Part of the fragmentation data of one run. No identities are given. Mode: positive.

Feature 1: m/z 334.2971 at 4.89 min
#m/z | I
105.034 | 73
107.063 | 36
119.092 | 58
121.100 | 42
139.068 | 42
149.060 | 168
150.065 | 39
150.981 | 41
151.069 | 46
157.010 | 39
163.075 | 49
175.974 | 46
179.143 | 47
183.036 | 37
189.109 | 41
200.044 | 36
212.233 | 49
213.091 | 44
233.225 | 49
242.245 | 37
251.240 | 41
257.238 | 42
263.224 | 39
278.223 | 37
280.262 | 95
281.246 | 51
282.267 | 41
288.221 | 37
297.902 | 37
298.275 | 105
316.285 | 607
317.285 | 102
321.051 | 39
332.068 | 42
332.191 | 47
334.294 | 1000

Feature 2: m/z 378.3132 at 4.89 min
#m/z | I
95.061 | 196
104.997 | 58
107.063 | 113
110.070 | 300
121.077 | 61
122.071 | 63
123.088 | 61
145.090 | 61
146.052 | 72
150.117 | 69
156.077 | 94
157.078 | 66
179.066 | 66
216.165 | 58
217.148 | 77
263.227 | 63
293.178 | 74
295.234 | 61
304.122 | 66
305.287 | 107
305.330 | 63
313.208 | 69
317.201 | 83
317.293 | 74
322.239 | 61
323.253 | 58
330.717 | 72
331.220 | 58
332.301 | 113
335.329 | 61
339.167 | 69
355.198 | 63
357.126 | 58
360.235 | 121
376.216 | 96
378.310 | 1000

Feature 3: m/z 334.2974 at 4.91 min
#m/z | I
88.077 | 85
105.034 | 164
107.082 | 90
121.043 | 55
130.071 | 55
134.090 | 79
135.115 | 66
147.947 | 66
149.059 | 479
149.095 | 55
150.064 | 145
154.072 | 66
171.006 | 77
175.062 | 71
177.123 | 60
197.105 | 68
200.043 | 60
228.017 | 60
244.084 | 85
245.992 | 58
251.190 | 77
251.240 | 66
270.281 | 71
281.260 | 55
286.284 | 60
311.195 | 60
316.283 | 707
317.291 | 60
321.045 | 58
324.105 | 77
327.716 | 60
329.189 | 55
331.163 | 55
332.162 | 63
332.317 | 334
334.295 | 1000

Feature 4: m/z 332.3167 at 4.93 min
#m/z | I
102.092 | 78
105.033 | 146
107.084 | 61
110.071 | 68
111.117 | 78
132.040 | 61
135.108 | 74
147.061 | 68
149.059 | 592
150.068 | 68
151.061 | 65
161.135 | 84
176.994 | 71
177.089 | 71
189.132 | 78
194.978 | 65
213.187 | 74
216.141 | 68
217.125 | 65
219.207 | 68
220.174 | 65
223.098 | 110
228.233 | 84
255.211 | 68
259.111 | 87
270.279 | 107
277.252 | 68
294.277 | 764
295.288 | 375
296.233 | 68
296.260 | 78
312.286 | 65
313.293 | 110
327.219 | 87
330.293 | 120
332.317 | 1000

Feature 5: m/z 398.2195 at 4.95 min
#m/z | I
94.880 | 60
99.039 | 57
105.034 | 565
105.066 | 60
106.039 | 122
109.099 | 68
110.065 | 57
137.079 | 60
149.008 | 70
149.059 | 750
153.087 | 68
156.073 | 68
160.085 | 65
165.090 | 65
171.102 | 60
209.156 | 60
211.092 | 104
215.127 | 1000
216.133 | 154
221.113 | 62
245.225 | 57
259.150 | 182
260.150 | 102
264.118 | 57
267.122 | 94
280.243 | 62
286.139 | 73
293.181 | 57
298.269 | 151
309.160 | 57
322.153 | 62
348.180 | 62
351.229 | 65
360.226 | 60
375.233 | 57
379.238 | 76

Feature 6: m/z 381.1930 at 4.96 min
#m/z | I
99.041 | 78
105.033 | 484
107.088 | 66
123.114 | 78
127.007 | 75
127.943 | 81
149.062 | 666
150.062 | 162
155.101 | 72
156.078 | 88
161.093 | 66
167.140 | 78
173.118 | 66
183.090 | 66
189.019 | 84
193.100 | 72
197.114 | 122
206.062 | 72
209.079 | 69
210.153 | 66
211.091 | 137
213.129 | 66
214.135 | 69
215.023 | 66
215.127 | 1000
216.130 | 88
233.101 | 78
259.149 | 119
262.109 | 88
273.178 | 72
311.202 | 109
323.146 | 78
351.184 | 69
360.248 | 75
364.237 | 78
379.115 | 119

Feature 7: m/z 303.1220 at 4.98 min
#m/z | I
110.071 | 32
111.083 | 29
123.072 | 29
123.118 | 29
127.115 | 34
133.104 | 29
137.056 | 37
145.016 | 30
151.000 | 36
164.088 | 36
169.115 | 29
171.097 | 30
174.981 | 32
178.186 | 32
179.047 | 30
200.176 | 39
213.077 | 29
219.089 | 43
220.215 | 34
227.198 | 33
228.897 | 29
240.244 | 34
252.104 | 32
256.190 | 30
259.206 | 32
260.216 | 37
264.108 | 34
273.139 | 34
277.060 | 29
283.153 | 29
287.204 | 173
288.211 | 32
295.074 | 34
295.118 | 47
301.172 | 32
303.119 | 1000

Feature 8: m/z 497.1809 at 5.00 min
#m/z | I
107.088 | 92
116.067 | 70
121.038 | 84
129.066 | 77
147.044 | 70
182.982 | 70
187.105 | 81
197.887 | 73
199.151 | 84
208.128 | 84
225.230 | 88
233.074 | 73
235.197 | 88
238.119 | 92
261.109 | 146
262.109 | 84
263.111 | 73
264.057 | 77
271.973 | 99
286.179 | 73
291.199 | 73
307.230 | 73
343.042 | 73
343.174 | 84
359.106 | 81
393.223 | 81
428.967 | 77
445.338 | 84
459.212 | 73
462.268 | 73
476.202 | 84
476.302 | 106
481.305 | 88
494.251 | 95
494.362 | 81
497.177 | 1000

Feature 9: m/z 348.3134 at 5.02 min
#m/z | I
105.072 | 92
107.034 | 104
110.071 | 84
119.081 | 100
123.045 | 120
135.085 | 96
163.076 | 100
181.094 | 104
181.115 | 80
187.142 | 80
193.164 | 76
193.199 | 80
209.128 | 100
210.108 | 92
212.233 | 84
215.140 | 76
219.013 | 88
241.200 | 92
257.800 | 88
266.125 | 80
284.168 | 84
293.188 | 108
294.277 | 104
295.248 | 80
295.276 | 84
300.171 | 76
302.245 | 100
312.291 | 199
325.215 | 76
329.255 | 84
330.168 | 76
330.301 | 649
331.277 | 84
331.305 | 227
332.300 | 88
348.309 | 1000

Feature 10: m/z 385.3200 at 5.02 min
#m/z | I
95.012 | 52
109.097 | 60
111.083 | 69
113.060 | 63
119.087 | 49
121.066 | 58
127.108 | 60
143.104 | 71
151.149 | 71
159.972 | 63
175.116 | 82
176.996 | 52
193.061 | 58
201.086 | 63
205.090 | 52
207.177 | 52
209.105 | 66
226.012 | 71
229.108 | 52
243.149 | 55
243.230 | 55
254.116 | 63
279.132 | 52
323.228 | 60
324.284 | 63
326.123 | 71
329.206 | 55
343.184 | 52
357.100 | 55
364.222 | 60
368.289 | 44
383.232 | 60
383.708 | 69
385.314 | 1000

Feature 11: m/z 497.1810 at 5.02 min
#m/z | I
107.088 | 65
110.069 | 55
110.084 | 104
120.086 | 68
143.109 | 55
145.104 | 68
151.108 | 55
156.069 | 57
165.085 | 57
184.054 | 60
194.121 | 79
221.066 | 68
256.178 | 65
261.115 | 150
262.163 | 57
267.129 | 63
277.179 | 60
279.112 | 55
279.145 | 57
280.263 | 60
285.208 | 63
299.256 | 60
299.817 | 55
305.243 | 60
321.208 | 60
324.130 | 57
342.232 | 65
362.751 | 76
422.677 | 79
441.098 | 60
443.305 | 60
463.367 | 57
475.122 | 65
482.279 | 60
488.249 | 63
497.176 | 1000

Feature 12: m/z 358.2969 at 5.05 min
#m/z | I
105.033 | 164
106.033 | 32
107.069 | 25
115.084 | 25
119.081 | 24
122.895 | 23
124.086 | 24
127.146 | 26
152.011 | 25
159.006 | 35
163.074 | 315
184.076 | 24
184.138 | 28
193.064 | 25
195.047 | 25
211.108 | 30
215.096 | 23
223.131 | 30
225.060 | 23
235.130 | 24
255.106 | 24
257.146 | 24
263.127 | 25
280.263 | 26
294.210 | 24
299.222 | 152
299.273 | 24
299.707 | 26
300.228 | 100
322.282 | 28
336.664 | 25
339.288 | 29
339.314 | 24
340.281 | 36
351.114 | 24
358.294 | 1000

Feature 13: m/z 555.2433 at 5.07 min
#m/z | I
125.059 | 37
125.094 | 42
129.066 | 35
131.083 | 37
132.090 | 37
144.095 | 39
145.103 | 56
163.064 | 35
173.095 | 35
173.132 | 95
179.111 | 74
180.049 | 35
184.203 | 43
195.136 | 39
207.100 | 47
215.111 | 39
215.189 | 35
227.162 | 56
229.081 | 35
230.063 | 35
233.080 | 35
261.150 | 58
265.037 | 42
275.180 | 42
295.091 | 37
329.130 | 37
412.240 | 39
444.680 | 39
449.317 | 37
495.211 | 61
498.988 | 37
501.315 | 55
510.473 | 40
517.320 | 60
553.329 | 50
555.239 | 1000

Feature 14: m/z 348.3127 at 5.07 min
#m/z | I
109.104 | 56
117.035 | 47
124.122 | 50
125.132 | 47
177.091 | 54
235.249 | 52
248.117 | 50
255.128 | 52
267.113 | 47
268.978 | 50
272.118 | 43
287.132 | 47
293.185 | 59
296.233 | 47
297.041 | 45
301.106 | 50
312.287 | 90
320.674 | 43
328.905 | 43
329.190 | 63
329.236 | 43
330.298 | 384
331.183 | 32
331.300 | 140
346.072 | 47
348.312 | 1000

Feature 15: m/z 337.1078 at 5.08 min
#m/z | I
95.063 | 40
105.040 | 38
109.064 | 46
111.115 | 40
130.066 | 37
135.078 | 38
137.096 | 38
144.915 | 38
177.060 | 37
191.105 | 40
219.142 | 48
226.141 | 37
237.123 | 67
238.143 | 37
243.134 | 38
264.985 | 50
265.147 | 38
278.143 | 37
290.210 | 37
295.190 | 44
300.227 | 37
311.184 | 44
319.130 | 44
319.212 | 37
320.211 | 37
321.251 | 62
329.186 | 42
331.105 | 37
334.231 | 37
335.218 | 137
337.106 | 1000

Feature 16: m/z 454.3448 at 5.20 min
#m/z | I
95.061 | 53
109.074 | 68
117.072 | 61
119.057 | 61
120.054 | 131
134.070 | 53
136.087 | 53
149.061 | 68
151.117 | 53
155.113 | 61
161.116 | 73
166.065 | 68
171.102 | 53
175.126 | 119
176.122 | 58
185.123 | 58
203.175 | 66
204.151 | 53
224.002 | 63
243.112 | 58
243.187 | 56
248.136 | 58
257.248 | 53
265.127 | 53
278.927 | 58
313.201 | 56
325.115 | 56
328.213 | 63
358.191 | 68
381.314 | 73
387.167 | 53
399.188 | 76
407.301 | 58
415.151 | 53
434.789 | 71
454.342 | 1000

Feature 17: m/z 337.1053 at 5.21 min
#m/z | I
80.113 | 56
107.084 | 51
111.052 | 48
117.061 | 81
125.010 | 58
130.066 | 63
133.102 | 56
150.981 | 66
151.061 | 48
160.015 | 51
163.073 | 51
163.131 | 53
170.133 | 51
179.143 | 61
199.064 | 51
203.104 | 53
205.116 | 56
209.125 | 58
215.137 | 74
230.147 | 51
249.145 | 48
257.127 | 56
257.149 | 58
257.248 | 48
259.171 | 51
259.216 | 53
261.035 | 51
264.891 | 56
294.239 | 51
295.211 | 58
313.204 | 56
319.272 | 53
321.251 | 51
335.217 | 784
335.272 | 109
337.102 | 1000

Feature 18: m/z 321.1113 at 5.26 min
#m/z | I
106.076 | 36
107.047 | 38
107.966 | 34
109.105 | 34
111.117 | 34
119.090 | 33
129.091 | 36
147.087 | 44
157.089 | 44
163.055 | 33
165.134 | 38
177.094 | 67
198.094 | 33
205.130 | 36
209.185 | 33
233.118 | 39
247.247 | 39
253.277 | 34
258.142 | 41
259.210 | 34
261.113 | 38
263.176 | 44
280.153 | 39
282.276 | 34
283.170 | 34
284.218 | 39
287.167 | 36
301.218 | 57
309.727 | 38
310.200 | 34
311.199 | 34
318.301 | 54
318.333 | 34
318.381 | 34
319.321 | 59
321.108 | 1000

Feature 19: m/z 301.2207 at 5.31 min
#m/z | I
95.072 | 46
135.117 | 44
139.925 | 54
148.967 | 42
149.134 | 38
153.138 | 42
165.131 | 44
222.122 | 46
225.185 | 40
243.174 | 44
252.268 | 127
258.209 | 42
259.210 | 44
264.266 | 74
265.289 | 40
282.278 | 1000
283.126 | 40
283.281 | 141
284.291 | 38
299.156 | 38
299.259 | 62
301.221 | 219

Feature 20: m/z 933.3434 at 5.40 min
#m/z | I
142.942 | 57
149.061 | 105
160.989 | 82
179.005 | 96
249.044 | 152
254.820 | 51
267.053 | 135
268.051 | 82
273.161 | 61
286.070 | 62
309.040 | 92
327.055 | 117
337.107 | 68
345.064 | 100
347.006 | 76
371.078 | 236
384.308 | 57
390.095 | 51
451.037 | 160
452.033 | 105
453.283 | 51
469.046 | 279
470.038 | 53
470.068 | 53
471.050 | 62
507.494 | 55
572.281 | 59
619.223 | 1000
620.230 | 387
621.228 | 105
625.233 | 61
637.242 | 74
638.238 | 76
664.255 | 68
665.315 | 66
933.346 | 102

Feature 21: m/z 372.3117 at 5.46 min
#m/z | I
106.045 | 41
107.086 | 34
113.134 | 34
128.078 | 36
137.093 | 39
146.100 | 36
147.111 | 39
149.058 | 236
149.086 | 38
161.091 | 38
161.136 | 34
173.155 | 36
175.141 | 34
189.166 | 34
195.153 | 43
199.128 | 39
211.207 | 38
222.086 | 41
267.076 | 38
268.262 | 120
269.265 | 41
289.285 | 36
293.213 | 68
295.214 | 38
299.066 | 44
311.120 | 38
313.237 | 178
314.239 | 41
315.133 | 36
315.238 | 56
326.151 | 50
343.192 | 39
354.257 | 38
356.323 | 38
370.352 | 38
372.312 | 1000

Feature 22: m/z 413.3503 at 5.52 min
#m/z | I
95.083 | 82
109.104 | 63
116.071 | 124
119.083 | 100
125.094 | 85
129.973 | 66
130.099 | 79
151.142 | 57
155.143 | 63
158.092 | 60
161.136 | 60
173.116 | 60
173.139 | 76
175.112 | 57
177.136 | 66
185.151 | 66
203.065 | 60
210.173 | 60
219.216 | 69
224.943 | 69
238.069 | 82
273.224 | 73
289.137 | 60
347.268 | 73
348.176 | 66
355.220 | 63
371.318 | 69
376.262 | 66
379.290 | 76
382.311 | 66
389.200 | 60
392.762 | 63
394.324 | 60
411.225 | 69
411.314 | 100
413.347 | 1000

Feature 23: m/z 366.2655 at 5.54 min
#m/z | I
105.033 | 69
106.039 | 46
126.054 | 42
133.095 | 38
136.923 | 46
146.066 | 37
147.116 | 37
148.979 | 40
151.100 | 37
158.078 | 62
170.079 | 38
171.097 | 38
172.115 | 37
177.093 | 40
190.168 | 46
194.945 | 40
199.977 | 37
212.129 | 40
213.167 | 44
216.134 | 38
243.101 | 71
243.162 | 85
245.038 | 46
288.204 | 60
291.220 | 50
293.161 | 48
304.215 | 38
305.107 | 85
320.257 | 38
331.173 | 38
341.132 | 73
346.235 | 38
347.231 | 46
348.249 | 131
360.135 | 40
366.263 | 1000

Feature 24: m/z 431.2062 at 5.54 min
#m/z | I
95.068 | 64
105.034 | 74
119.084 | 81
136.920 | 131
141.113 | 91
165.123 | 67
200.934 | 88
210.121 | 64
222.087 | 71
229.165 | 64
231.059 | 64
249.946 | 81
263.240 | 81
273.181 | 71
293.212 | 91
295.183 | 67
305.111 | 71
306.116 | 94
309.174 | 74
311.125 | 67
323.127 | 44
327.122 | 64
338.212 | 64
341.124 | 151
342.124 | 91
343.135 | 125
348.146 | 74
355.966 | 67
359.139 | 51
364.136 | 108
365.139 | 54
366.140 | 57
382.159 | 71
410.327 | 61
429.375 | 71
431.201 | 1000

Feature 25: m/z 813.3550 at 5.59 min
#m/z | I
115.054 | 64
116.060 | 77
117.069 | 95
119.083 | 95
128.058 | 121
129.072 | 105
131.085 | 59
142.072 | 59
143.082 | 85
145.109 | 59
155.082 | 98
156.048 | 57
167.089 | 67
169.099 | 59
175.110 | 59
181.103 | 82
183.114 | 57
195.115 | 59
197.137 | 57
211.146 | 57
225.137 | 72
242.131 | 62
251.180 | 172
252.177 | 111
253.024 | 57
271.157 | 64
311.196 | 67
371.231 | 80
382.855 | 67
387.178 | 69
389.200 | 59
500.294 | 69
549.760 | 82
733.346 | 64
763.304 | 59
813.353 | 1000

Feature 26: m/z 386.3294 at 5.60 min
#m/z | I
105.032 | 41
129.073 | 38
136.918 | 47
137.098 | 41
143.101 | 41
144.102 | 34
154.094 | 45
164.029 | 45
196.084 | 36
207.134 | 40
217.198 | 43
239.003 | 36
239.160 | 36
244.228 | 43
251.076 | 43
267.164 | 36
283.176 | 38
298.159 | 40
305.118 | 36
308.028 | 41
313.158 | 41
327.252 | 104
328.250 | 43
337.788 | 36
339.105 | 45
341.316 | 47
343.137 | 36
346.142 | 38
347.290 | 40
348.139 | 40
350.231 | 36
361.271 | 59
382.276 | 38
384.251 | 40
384.321 | 43
386.326 | 1000

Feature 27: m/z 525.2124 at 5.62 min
#m/z | I
105.032 | 32
109.104 | 38
117.076 | 32
120.094 | 32
123.078 | 40
127.110 | 34
135.080 | 32
135.119 | 38
153.087 | 34
157.096 | 42
188.142 | 37
191.102 | 32
194.110 | 37
196.115 | 34
215.076 | 32
235.168 | 32
243.075 | 34
250.062 | 35
261.102 | 45
282.154 | 37
289.820 | 34
305.102 | 64
312.160 | 37
337.094 | 38
369.684 | 38
393.184 | 38
400.683 | 40
425.929 | 37
427.327 | 38
435.167 | 32
453.109 | 32
469.284 | 34
469.314 | 37
522.316 | 34
523.331 | 53
525.210 | 1000

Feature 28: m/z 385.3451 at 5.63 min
#m/z | I
95.084 | 38
113.068 | 42
123.118 | 58
130.090 | 64
137.124 | 42
147.113 | 42
159.088 | 56
172.066 | 38
175.089 | 46
178.093 | 48
185.027 | 46
191.184 | 34
211.090 | 38
245.044 | 44
259.197 | 42
286.125 | 46
287.105 | 46
307.146 | 46
322.311 | 156
323.316 | 160
327.254 | 62
328.259 | 88
339.333 | 38
341.129 | 40
342.228 | 44
344.240 | 40
353.222 | 52
355.209 | 58
383.281 | 32
385.343 | 1000

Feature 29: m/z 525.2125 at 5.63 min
#m/z | I
109.102 | 47
123.114 | 44
139.047 | 44
149.131 | 51
155.088 | 56
167.068 | 54
184.141 | 58
186.132 | 56
189.008 | 54
203.141 | 58
207.134 | 47
239.157 | 47
247.134 | 47
278.216 | 49
301.178 | 49
311.023 | 49
344.151 | 54
369.803 | 49
373.229 | 47
384.187 | 47
392.092 | 54
417.205 | 56
429.317 | 47
453.338 | 77
461.315 | 54
464.147 | 47
469.323 | 47
470.146 | 49
475.417 | 49
488.161 | 56
491.364 | 68
499.001 | 51
499.194 | 47
507.373 | 47
523.391 | 65
525.208 | 1000

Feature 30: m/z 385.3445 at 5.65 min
#m/z | I
95.086 | 29
115.088 | 32
125.141 | 40
129.100 | 46
147.113 | 29
167.146 | 37
172.810 | 36
181.056 | 28
182.079 | 28
189.100 | 35
193.161 | 33
227.093 | 32
233.086 | 35
244.876 | 28
266.109 | 29
271.167 | 28
272.209 | 30
277.215 | 28
287.122 | 28
291.203 | 28
310.129 | 29
322.309 | 167
322.674 | 28
323.312 | 97
327.232 | 32
327.255 | 82
338.867 | 29
341.128 | 32
342.151 | 29
344.195 | 29
363.228 | 29
367.317 | 29
373.206 | 35
383.190 | 30
383.275 | 29
385.342 | 1000

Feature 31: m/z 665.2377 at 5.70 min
#m/z | I
105.032 | 66
105.068 | 60
125.061 | 60
127.995 | 72
149.058 | 126
157.106 | 63
163.076 | 83
195.031 | 63
200.038 | 69
221.128 | 63
236.018 | 72
249.148 | 63
264.988 | 60
265.156 | 63
317.211 | 66
321.187 | 60
337.105 | 939
338.108 | 144
346.333 | 112
350.935 | 78
351.121 | 1000
352.124 | 230
353.125 | 109
355.194 | 63
371.215 | 60
395.225 | 63
414.176 | 66
425.228 | 60
464.228 | 63
467.064 | 60
514.236 | 63
519.294 | 63
587.460 | 83
588.019 | 72
662.303 | 86
662.369 | 72

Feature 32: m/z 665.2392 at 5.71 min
#m/z | I
119.053 | 75
123.036 | 66
157.103 | 72
165.123 | 63
185.988 | 72
192.095 | 75
261.099 | 84
275.200 | 66
289.194 | 75
308.161 | 78
337.105 | 1000
337.238 | 154
338.108 | 256
339.114 | 169
347.332 | 69
349.331 | 75
351.119 | 816
352.123 | 295
353.109 | 96
355.269 | 72
356.278 | 66
365.137 | 69
385.189 | 72
386.197 | 69
397.163 | 66
445.335 | 69
498.704 | 72
531.256 | 78
583.332 | 87
595.458 | 75
613.364 | 72
624.589 | 72
658.072 | 75
662.768 | 66
662.840 | 66
663.224 | 69

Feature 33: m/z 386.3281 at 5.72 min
#m/z | I
95.086 | 12
103.849 | 11
106.039 | 11
111.079 | 12
133.086 | 12
140.983 | 11
144.101 | 21
165.157 | 11
175.062 | 12
175.104 | 12
176.076 | 10
206.079 | 11
212.134 | 11
219.068 | 11
221.077 | 11
223.203 | 10
226.213 | 13
231.035 | 11
245.044 | 11
248.831 | 12
260.168 | 10
277.217 | 10
279.145 | 12
296.291 | 18
313.197 | 11
327.252 | 122
328.257 | 24
333.228 | 11
337.675 | 16
346.175 | 10
347.141 | 13
351.210 | 10
353.229 | 10
354.220 | 12
365.152 | 11
386.326 | 1000

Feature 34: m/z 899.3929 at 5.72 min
#m/z | I
91.054 | 109
97.064 | 49
115.052 | 56
117.072 | 78
120.092 | 54
143.084 | 82
169.104 | 99
180.083 | 49
180.211 | 52
182.109 | 49
196.107 | 56
197.131 | 111
206.111 | 52
207.112 | 87
210.127 | 52
226.153 | 49
277.194 | 78
278.195 | 82
295.210 | 49
316.995 | 52
317.190 | 78
337.216 | 76
338.222 | 188
390.774 | 52
395.146 | 52
451.257 | 54
461.240 | 58
540.253 | 109
599.282 | 97
696.365 | 49
818.380 | 64
819.387 | 66
864.792 | 54
895.436 | 52
897.413 | 66
899.384 | 1000

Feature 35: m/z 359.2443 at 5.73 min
#m/z | I
93.072 | 64
97.099 | 64
103.058 | 88
105.034 | 234
106.048 | 161
131.093 | 88
141.061 | 58
145.006 | 61
147.116 | 70
155.101 | 61
160.987 | 58
162.796 | 56
163.076 | 1000
164.076 | 120
165.157 | 64
171.106 | 56
172.099 | 58
189.114 | 64
199.132 | 175
217.149 | 56
227.090 | 58
227.171 | 70
235.219 | 64
237.223 | 58
251.234 | 61
251.997 | 67
268.230 | 56
278.229 | 70
296.293 | 111
297.300 | 61
306.244 | 67
317.254 | 99
339.251 | 88
350.737 | 61
357.237 | 58
357.285 | 73

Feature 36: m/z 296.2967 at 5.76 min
#m/z | I
112.032 | 32
115.077 | 44
115.971 | 35
117.093 | 34
123.117 | 56
125.063 | 40
125.096 | 37
128.060 | 40
129.093 | 32
137.133 | 34
149.134 | 32
150.976 | 32
151.113 | 32
153.160 | 44
155.118 | 32
170.154 | 47
175.144 | 34
179.145 | 44
193.161 | 35
211.009 | 34
215.119 | 37
219.206 | 56
220.209 | 47
221.160 | 40
223.119 | 44
235.197 | 32
237.224 | 34
252.063 | 47
255.131 | 34
257.250 | 73
268.299 | 88
271.096 | 35
273.147 | 42
279.230 | 88
294.212 | 34
296.294 | 1000

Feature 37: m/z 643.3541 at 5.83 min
#m/z | I
143.109 | 48
149.061 | 90
163.025 | 56
183.095 | 61
195.108 | 58
197.043 | 51
209.133 | 51
215.052 | 48
225.147 | 56
225.170 | 53
231.132 | 51
241.157 | 53
247.165 | 53
250.251 | 53
253.213 | 1000
254.214 | 136
265.156 | 51
278.156 | 70
295.839 | 61
331.150 | 51
332.166 | 58
333.169 | 102
337.105 | 167
344.267 | 58
349.130 | 51
399.251 | 53
428.716 | 51
471.315 | 73
504.734 | 53
518.234 | 56
563.350 | 53
604.346 | 53
614.255 | 61
635.389 | 51
641.266 | 56
641.424 | 82

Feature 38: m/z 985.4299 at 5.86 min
#m/z | I
109.066 | 113
167.082 | 132
172.039 | 121
207.121 | 171
248.259 | 152
253.214 | 257
287.185 | 222
303.207 | 144
304.214 | 175
328.218 | 175
333.171 | 249
350.188 | 117
355.149 | 202
356.154 | 136
363.227 | 241
367.143 | 288
385.156 | 156
505.247 | 144
530.335 | 121
544.299 | 132
565.264 | 210
579.357 | 257
580.352 | 105
594.330 | 121
595.342 | 148
625.299 | 109
643.353 | 132
676.345 | 303
678.341 | 156
685.321 | 132
745.338 | 125
805.377 | 113
904.420 | 156
981.432 | 125
981.481 | 265
985.424 | 1000

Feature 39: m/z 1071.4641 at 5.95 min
#m/z | I
106.074 | 107
111.085 | 99
117.071 | 221
131.083 | 99
133.098 | 103
143.087 | 186
181.101 | 107
193.100 | 154
194.101 | 103
207.117 | 123
209.128 | 182
213.161 | 99
217.131 | 103
249.168 | 142
272.158 | 130
329.224 | 206
389.244 | 174
390.251 | 130
449.277 | 178
509.301 | 111
627.350 | 111
651.306 | 142
771.349 | 119
772.355 | 103
831.375 | 225
832.375 | 158
891.405 | 174
892.402 | 178
930.455 | 138
951.412 | 225
952.425 | 123
990.482 | 115
1067.513 | 202
1068.457 | 107
1068.504 | 202
1071.461 | 1000

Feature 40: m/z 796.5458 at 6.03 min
#m/z | I
109.099 | 75
114.107 | 97
133.087 | 79
199.089 | 75
201.018 | 75
216.048 | 71
219.122 | 86
233.195 | 79
237.092 | 86
246.157 | 79
272.269 | 75
278.215 | 90
310.280 | 82
330.345 | 82
335.672 | 105
351.192 | 71
353.222 | 97
365.135 | 120
366.255 | 75
374.171 | 71
377.217 | 79
394.150 | 71
437.214 | 154
492.295 | 71
535.339 | 71
565.717 | 79
595.677 | 97
630.781 | 75
640.300 | 109
667.420 | 71
673.438 | 71
764.791 | 112
779.509 | 229
780.526 | 116
793.354 | 86
796.537 | 1000

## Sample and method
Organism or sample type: Homo sapiens
Mass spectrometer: maXis
Study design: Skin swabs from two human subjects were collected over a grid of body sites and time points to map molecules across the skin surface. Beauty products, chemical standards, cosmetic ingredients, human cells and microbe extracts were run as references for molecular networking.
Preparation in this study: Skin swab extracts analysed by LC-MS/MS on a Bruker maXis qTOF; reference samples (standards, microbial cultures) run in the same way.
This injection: material: skin swab
Title: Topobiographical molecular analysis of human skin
